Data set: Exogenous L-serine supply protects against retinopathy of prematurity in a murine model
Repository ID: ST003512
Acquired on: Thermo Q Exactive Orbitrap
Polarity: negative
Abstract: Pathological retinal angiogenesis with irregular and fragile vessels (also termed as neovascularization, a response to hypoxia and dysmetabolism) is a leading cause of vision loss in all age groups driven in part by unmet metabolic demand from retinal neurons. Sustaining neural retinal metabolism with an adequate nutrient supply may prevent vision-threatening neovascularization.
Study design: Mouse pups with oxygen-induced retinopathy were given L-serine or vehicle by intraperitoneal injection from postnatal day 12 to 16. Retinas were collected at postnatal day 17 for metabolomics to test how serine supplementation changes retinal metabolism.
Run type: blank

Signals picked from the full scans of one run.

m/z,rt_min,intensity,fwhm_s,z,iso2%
160.0615,11.14,7.0e3,15,-,-
228.9307,11.16,1.7e4,174,-,-
244.9047,11.16,1.3e4,160,-,-
76.9809,11.16,1.0e4,51,-,-
180.9902,11.16,6.6e3,48,-,-
93.0083,11.16,6.3e3,16,-,-
337.1835,11.16,6.0e3,23,-,-
267.0713,11.18,1.5e4,50,-,-
133.0587,11.18,5.6e3,34,-,-
250.9053,11.21,1.0e4,138,-,-
151.0612,11.21,9.0e3,18,-,-
228.9571,11.21,6.5e3,72,-,-
107.0151,11.21,5.8e3,30,-,-
152.0583,11.23,1.7e4,11,-,-
102.0548,11.23,1.2e4,131,-,-
168.0264,11.23,9.5e3,18,-,-
168.9793,11.25,1.2e4,135,-,-
181.0129,11.27,2.4e4,8,-,-
172.9159,11.27,2.1e4,26,-,-
229.0108,11.27,1.3e4,18,-,-
137.0231,11.27,1.2e4,7,-,-
171.0051,11.27,9.1e3,12,-,-
200.9583,11.27,8.5e3,5,-,-
133.0506,11.32,3.6e4,17,-,-
103.0024,11.32,1.8e4,12,-,-
117.0180,11.32,1.8e4,10,-,-
106.0593,11.32,1.3e4,27,-,-
154.0108,11.32,1.1e4,12,-,-
156.0554,11.32,9.8e3,25,-,-
169.0506,11.32,8.6e3,12,-,-
255.0990,11.32,8.5e3,8,-,-
199.0725,11.32,6.7e3,34,-,-
239.1040,11.32,6.2e3,32,-,-
230.1036,11.32,6.0e3,30,-,-
200.9851,11.34,3.3e4,8,-,-
175.0613,11.34,2.1e4,12,-,-
203.0926,11.34,6.9e3,11,-,-
187.0613,11.37,1.3e4,8,-,-
204.0878,11.37,1.2e4,8,-,-
89.0133,11.37,1.1e4,10,-,-
119.0236,11.37,9.7e3,36,-,-
155.0350,11.37,9.3e3,10,-,-
173.0457,11.37,9.2e3,8,-,-
188.0565,11.37,8.7e3,37,-,-
142.0398,11.37,7.1e3,10,-,-
199.0613,11.37,7.0e3,26,-,-
113.0343,11.37,6.0e3,58,-,-
118.9926,11.39,1.2e4,18,-,-
205.0704,11.41,1.6e4,21,-,-
166.9973,11.41,8.8e3,7,-,-
154.9812,11.44,1.2e4,81,-,-
152.9849,11.46,9.9e3,15,-,-
94.9623,11.48,3.8e4,18,-,-
84.4543,11.48,6.4e3,17,-,-
117.9274,11.50,1.9e4,133,-,-
196.9017,11.50,5.7e3,62,-,-
146.0445,11.53,3.7e4,15,-,-
158.9506,11.55,8.5e3,8,-,-
179.0549,11.55,5.4e3,57,-,-
94.9957,11.57,3.4e4,14,-,-
147.0284,11.57,2.2e4,13,-,-
118.0496,11.57,1.4e4,15,-,-
88.0392,11.57,1.3e4,12,-,-
283.0302,11.57,9.7e3,73,-,-
149.0455,11.57,9.7e3,7,-,-
236.9282,11.57,5.9e3,35,-,-
123.0601,11.60,3.6e4,12,-,-
216.9206,11.60,1.2e4,51,-,-
297.0257,11.60,8.6e3,11,-,-
274.8797,11.60,7.6e3,55,-,-
172.9151,11.62,2.3e4,19,-,-
118.9920,11.62,1.3e4,35,-,-
175.0613,11.62,1.2e4,14,-,-
76.9565,11.62,1.1e4,44,-,-
78.3639,11.62,6.1e3,12,-,-
84.4533,11.62,5.6e3,29,-,-
149.0456,11.64,1.1e4,10,-,-
134.9592,11.64,8.2e3,13,-,-
134.0710,11.64,6.8e3,14,-,-
183.0663,11.64,6.4e3,20,-,-
203.0924,11.64,6.1e3,29,-,-
174.0658,11.64,6.0e3,11,-,-
198.9531,11.67,5.4e3,74,-,-
103.0024,11.69,1.4e4,11,-,-
262.9066,11.69,9.6e3,31,-,-
200.9436,11.69,6.7e3,44,-,-
172.9978,11.71,2.1e4,40,-,-
154.9807,11.71,1.2e4,29,-,-
76.9810,11.71,1.1e4,56,-,-
226.9494,11.71,1.0e4,138,-,-
106.0596,11.71,6.8e3,15,-,-
78.3635,11.71,5.7e3,36,-,-
120.0190,11.74,3.0e4,21,-,-
156.9537,11.74,2.4e4,199,-,-
115.0024,11.74,1.9e4,50,-,-
134.0162,11.76,1.0e4,37,-,-
149.0078,11.76,6.2e3,13,-,-
118.9256,11.76,5.4e3,28,-,-
172.9157,11.78,2.4e4,17,-,-
293.8901,11.78,2.3e4,198,-,-
244.9600,11.78,1.9e4,187,-,-
188.9644,11.78,1.7e4,184,-,-
185.8670,11.78,1.3e4,90,-,-
71.0126,11.78,7.5e3,26,-,-
158.9506,11.81,7.2e3,22,-,-
173.9607,11.81,6.8e3,19,-,-
252.9293,11.81,6.6e3,28,-,-
84.9500,11.83,7.6e3,112,-,-
80.9735,11.83,7.3e3,17,-,-
297.7672,11.83,6.0e3,32,-,-
234.9278,11.83,5.8e3,32,-,-
136.8618,11.85,5.7e3,60,-,-
94.9627,11.88,3.8e4,25,-,-
148.9718,11.88,1.0e4,115,-,-
149.0455,11.88,7.9e3,5,-,-
185.0820,11.88,7.2e3,16,-,-
216.0879,11.88,7.0e3,16,-,-
78.3627,11.88,6.5e3,15,-,-
93.0082,11.88,5.7e3,21,-,-
106.0201,11.88,5.5e3,24,-,-
184.0616,11.88,5.3e3,14,-,-
167.9820,11.90,1.8e4,203,-,-
154.9115,11.90,1.2e4,29,-,-
178.9824,11.92,3.3e4,203,-,-
172.9162,11.92,2.1e4,10,-,-
176.9279,11.92,1.9e4,21,-,-
118.9926,11.92,1.1e4,17,-,-
76.9568,11.92,9.2e3,17,-,-
371.8671,11.92,5.9e3,51,-,-
154.9641,11.95,1.6e4,10,-,-
94.9962,11.97,3.8e4,24,-,-
204.9121,11.97,2.3e4,190,-,-
119.0391,11.97,1.3e4,68,-,-
228.9143,11.97,1.2e4,111,-,-
268.9070,11.97,8.3e3,35,-,-
106.0596,11.97,5.6e3,14,-,-
222.9137,11.99,2.0e4,108,-,-
168.9474,11.99,1.3e4,99,-,-
342.9969,11.99,8.2e3,44,-,-
238.8878,11.99,6.5e3,55,-,-
221.8061,11.99,5.4e3,44,-,-
140.0088,12.01,1.9e4,116,-,-
136.9352,12.01,1.6e4,201,-,-
311.9007,12.01,1.6e4,188,-,-
150.9367,12.01,9.1e3,124,-,-
149.0454,12.01,6.6e3,7,-,-
335.9011,12.01,5.4e3,60,-,-
201.0768,12.01,5.4e3,16,-,-
94.9958,12.04,3.7e4,10,-,-
94.9622,12.04,3.4e4,8,-,-
187.8652,12.04,1.2e4,129,-,-
76.9564,12.04,9.6e3,10,-,-
277.9995,12.04,7.2e3,42,-,-
212.9367,12.04,7.1e3,177,-,-
140.9642,12.04,7.1e3,39,-,-
198.9899,12.06,1.8e4,180,-,-
118.9917,12.06,1.2e4,10,-,-
184.9930,12.08,1.2e4,19,-,-
272.8822,12.08,1.2e4,94,-,-
74.9925,12.08,1.1e4,61,-,-
203.0549,12.08,5.7e3,12,-,-
216.8292,12.11,8.9e3,36,-,-
235.9524,12.13,2.0e4,192,-,-
82.9529,12.13,1.9e4,286,-,-
337.9051,12.13,6.7e3,61,-,-
285.7986,12.13,6.0e3,37,-,-
234.9204,12.15,3.0e4,261,-,-
172.9162,12.15,1.9e4,10,-,-
172.9985,12.15,1.8e4,10,-,-
313.9300,12.15,1.6e4,201,-,-
304.9269,12.15,1.4e4,196,-,-
154.9811,12.15,1.2e4,14,-,-
119.0395,12.15,1.1e4,10,-,-
154.9118,12.15,9.2e3,10,-,-
84.4560,12.15,6.2e3,12,-,-
258.9023,12.15,5.4e3,21,-,-
94.9961,12.17,3.6e4,21,-,-
145.0605,12.17,3.5e4,11,-,-
259.0214,12.17,1.2e4,15,-,-
131.0447,12.17,9.6e3,8,-,-
110.9386,12.17,8.0e3,8,-,-
136.9416,12.17,6.0e3,12,-,-
175.0610,12.20,2.1e4,8,-,-
214.0722,12.20,1.2e4,26,-,-
161.0447,12.20,1.1e4,11,-,-
174.0658,12.20,9.6e3,6,-,-
78.3627,12.20,6.3e3,14,-,-
88.4651,12.20,6.0e3,42,-,-
186.0772,12.22,3.3e4,26,-,-
187.0613,12.22,1.8e4,6,-,-
177.0768,12.22,1.8e4,25,-,-
146.0709,12.22,1.4e4,26,-,-
161.0819,12.22,8.9e3,33,-,-
224.9147,12.22,6.8e3,14,-,-
127.0500,12.22,6.1e3,17,-,-
216.9207,12.22,6.1e3,7,-,-
321.1001,12.22,5.9e3,65,-,-
128.0340,12.24,1.2e4,23,-,-
273.8901,12.24,1.0e4,47,-,-
111.0551,12.24,8.7e3,36,-,-
256.8946,12.27,1.6e4,21,-,-
236.9203,12.27,1.1e4,21,-,-
334.8720,12.27,9.7e3,12,-,-
154.9642,12.27,8.3e3,6,-,-
192.9183,12.27,7.9e3,29,-,-
514.1666,12.27,7.1e3,27,-,-
118.0132,12.27,5.8e3,8,-,-
193.0341,12.29,1.1e4,115,-,-
158.9426,12.29,8.9e3,29,-,-
147.0662,12.31,2.6e4,22,-,-
162.0659,12.31,2.1e4,22,-,-
216.0879,12.31,1.3e4,32,-,-
93.0082,12.31,9.0e3,26,-,-
166.0608,12.31,8.9e3,18,-,-
196.0616,12.31,8.6e3,20,-,-
108.0554,12.31,8.4e3,18,-,-
174.0772,12.31,8.0e3,28,-,-
199.0612,12.31,6.0e3,17,-,-
236.9282,12.31,5.4e3,7,-,-
196.9275,12.34,2.6e4,37,-,-
110.0347,12.34,2.6e4,32,-,-
139.0057,12.34,2.3e4,44,-,-
274.9053,12.34,1.2e4,22,-,-
214.9382,12.34,1.0e4,37,-,-
270.9338,12.34,9.7e3,22,-,-
200.0929,12.34,9.3e3,17,-,-
200.0565,12.34,6.5e3,21,-,-
376.8532,12.34,6.3e3,14,-,-
563.1104,12.34,6.1e3,25,-,-
336.9266,12.34,5.6e3,20,-,-
348.9111,12.36,2.7e4,14,-,-
513.1642,12.36,2.7e4,26,-,-
154.0608,12.36,2.5e4,32,-,-
258.9490,12.36,2.3e4,30,-,-
390.8674,12.36,2.2e4,17,1,-
313.8896,12.36,2.1e4,17,-,-
107.0238,12.36,1.8e4,26,-,-
471.1172,12.36,1.6e4,33,-,-
408.8778,12.36,1.5e4,22,-,-
285.0192,12.36,1.5e4,19,-,-
314.8869,12.36,1.4e4,11,-,-
435.1246,12.36,1.4e4,22,-,-
137.9392,12.36,1.4e4,39,-,-
372.8567,12.36,1.1e4,33,-,-
426.8885,12.36,1.0e4,11,-,-
298.8761,12.36,8.8e3,26,-,-
309.1521,12.36,8.7e3,14,-,-
289.0321,12.36,8.6e3,13,-,-
295.8789,12.36,7.0e3,11,-,-
327.1899,12.36,7.0e3,75,-,-
230.9033,12.36,6.9e3,21,-,-
158.0081,12.36,6.5e3,10,-,-
337.1833,12.36,6.5e3,40,-,-
577.1256,12.36,6.3e3,14,-,-
118.9407,12.36,6.0e3,22,-,-
241.0831,12.36,5.5e3,20,-,-
190.0344,12.36,5.4e3,36,-,-
236.9092,12.38,2.9e4,15,-,-
150.0659,12.38,2.6e4,24,-,-
95.0238,12.38,1.8e4,22,-,-
198.0772,12.38,1.6e4,26,-,-
152.9257,12.38,1.4e4,36,-,-
68.0129,12.38,1.2e4,37,-,-
191.0925,12.38,1.1e4,20,-,-
106.0598,12.38,1.1e4,13,-,-
183.0102,12.38,8.2e3,22,-,-
97.0394,12.38,7.9e3,24,-,-
199.0725,12.38,7.7e3,15,-,-
143.0350,12.38,6.4e3,20,-,-
345.1293,12.38,5.9e3,37,-,-
98.0347,12.38,5.3e3,15,-,-
171.0663,12.41,3.2e4,25,-,-
134.0346,12.41,3.1e4,24,-,-
159.0662,12.41,2.9e4,22,-,-
82.0398,12.41,2.7e4,24,-,-
105.0445,12.41,2.7e4,26,-,-
254.9200,12.41,2.1e4,10,-,-
108.0190,12.41,2.1e4,18,-,-
124.0502,12.41,2.1e4,26,-,-
189.0770,12.41,2.0e4,22,-,-
149.0455,12.41,1.9e4,22,-,-
172.0615,12.41,1.7e4,28,-,-
138.0659,12.41,1.5e4,22,-,-
161.0456,12.41,1.2e4,24,-,-
173.0456,12.41,1.1e4,21,-,-
228.0880,12.41,1.1e4,14,-,-
184.0616,12.41,1.0e4,32,-,-
119.0236,12.41,1.0e4,13,-,-
185.0819,12.41,8.7e3,20,-,-
238.9093,12.41,8.4e3,33,-,-
188.0565,12.41,8.3e3,22,-,-
203.0926,12.41,6.9e3,18,-,-
179.0555,12.41,6.1e3,27,-,-
193.0719,12.41,5.4e3,22,-,-
133.0506,12.43,3.8e4,22,-,-
118.0397,12.43,3.8e4,25,-,-
90.0086,12.43,3.4e4,20,-,-
135.9437,12.43,3.2e4,33,-,-
198.9820,12.43,2.6e4,30,-,-
123.0550,12.43,2.2e4,35,-,-
246.9490,12.43,1.7e4,33,-,-
116.0241,12.43,1.6e4,14,-,-
213.0882,12.43,1.6e4,28,-,-
121.0394,12.43,1.6e4,22,-,-
117.0192,12.43,1.3e4,10,-,-
396.8530,12.43,1.2e4,29,-,-
118.9502,12.43,1.2e4,36,-,-
133.0394,12.43,1.2e4,14,-,-
146.0346,12.43,1.1e4,25,-,-
225.0883,12.43,8.5e3,25,-,-
160.0614,12.43,8.3e3,26,-,-
341.2055,12.43,7.2e3,44,-,-
152.0452,12.43,6.2e3,44,-,-
439.0847,12.43,5.8e3,32,-,-
104.0241,12.43,5.8e3,9,-,-
158.0346,12.43,5.8e3,17,-,-
314.1669,12.43,5.4e3,50,-,-
163.0720,12.45,2.6e4,30,-,-
160.0503,12.45,1.4e4,27,-,-
158.0458,12.45,1.4e4,31,-,-
294.9047,12.45,8.7e3,28,-,-
119.0601,12.45,8.6e3,22,-,-
338.8864,12.45,8.3e3,30,-,-
182.9955,12.45,7.0e3,32,-,-
155.0349,12.45,5.7e3,20,-,-
96.9419,12.48,2.4e4,14,-,-
144.0553,12.48,1.6e4,21,-,-
168.9893,12.48,1.3e4,16,-,-
246.9670,12.48,1.1e4,10,-,-
204.0878,12.48,1.1e4,20,-,-
134.0710,12.48,8.9e3,28,-,-
224.8766,12.48,7.9e3,86,-,-
297.8680,12.48,7.7e3,22,-,-
372.8820,12.48,6.0e3,30,-,-
198.9165,12.50,3.2e4,19,-,-
191.0184,12.50,2.4e4,37,-,-
94.9962,12.50,2.3e4,19,-,-
336.8866,12.50,2.1e4,30,-,-
78.9709,12.50,1.7e4,14,-,-
416.8273,12.50,1.4e4,26,-,-
434.8631,12.50,1.2e4,26,-,-
515.1529,12.50,1.1e4,22,-,-
474.8115,12.50,1.0e4,18,-,-
135.0299,12.50,9.5e3,44,-,-
395.8447,12.50,8.1e3,19,-,-
330.8782,12.50,7.8e3,25,-,-
450.8278,12.50,7.3e3,20,-,-
136.9482,12.50,7.3e3,32,-,-
358.8861,12.50,6.7e3,26,-,-
87.0075,12.50,5.9e3,44,-,-
412.8688,12.50,5.8e3,22,-,-
118.9973,12.52,3.7e4,33,-,-
409.1444,12.52,3.2e4,23,1,-
476.8195,12.52,1.1e4,25,-,-
275.8711,12.52,9.7e3,20,-,-
512.8218,12.52,9.3e3,18,-,-
330.8692,12.52,8.2e3,23,-,-
318.8756,12.52,6.2e3,25,-,-
423.1601,12.55,3.6e4,21,1,-
315.8784,12.55,3.3e4,23,1,-
256.9092,12.55,2.2e4,23,-,-
487.1215,12.55,1.5e4,23,-,-
501.1374,12.55,1.4e4,22,-,-
149.0077,12.55,1.3e4,39,-,-
436.8014,12.55,1.0e4,18,-,-
196.9494,12.55,7.5e3,16,-,-
78.3633,12.55,7.2e3,10,-,-
438.1789,12.55,6.0e3,16,-,-
178.8829,12.57,2.2e4,25,-,-
414.8447,12.57,1.9e4,15,-,-
332.8894,12.57,1.4e4,23,-,-
454.8122,12.57,1.2e4,18,-,-
147.0284,12.57,1.2e4,22,-,-
238.8985,12.57,1.1e4,24,-,-
338.9154,12.57,9.9e3,21,-,-
436.8267,12.57,8.8e3,16,-,-
532.8398,12.57,6.1e3,20,-,-
156.9349,12.59,3.5e4,29,3,-
256.9163,12.59,1.5e4,25,-,-
395.1288,12.59,1.5e4,22,-,-
118.9169,12.59,1.4e4,19,-,-
136.9608,12.59,1.2e4,32,-,-
228.9384,12.59,6.3e3,12,-,-
255.9118,12.62,3.2e4,23,-,-
158.9240,12.62,2.8e4,22,-,-
96.9853,12.62,2.7e4,21,-,-
454.8374,12.62,2.4e4,23,-,-
278.9486,12.62,2.1e4,23,-,-
237.9011,12.62,1.9e4,22,-,-
412.8812,12.62,1.7e4,22,-,-
534.8038,12.62,9.7e3,14,-,-
197.8937,12.62,9.2e3,29,-,-
352.8602,12.62,7.8e3,26,-,-
285.2699,12.62,5.7e3,12,-,-
437.1756,12.64,2.7e4,23,-,-
96.9505,12.64,2.2e4,18,-,-
392.8565,12.64,2.1e4,25,-,-
94.9622,12.64,2.0e4,19,-,-
209.0290,12.64,1.8e4,30,-,-
352.8891,12.64,1.2e4,21,-,-
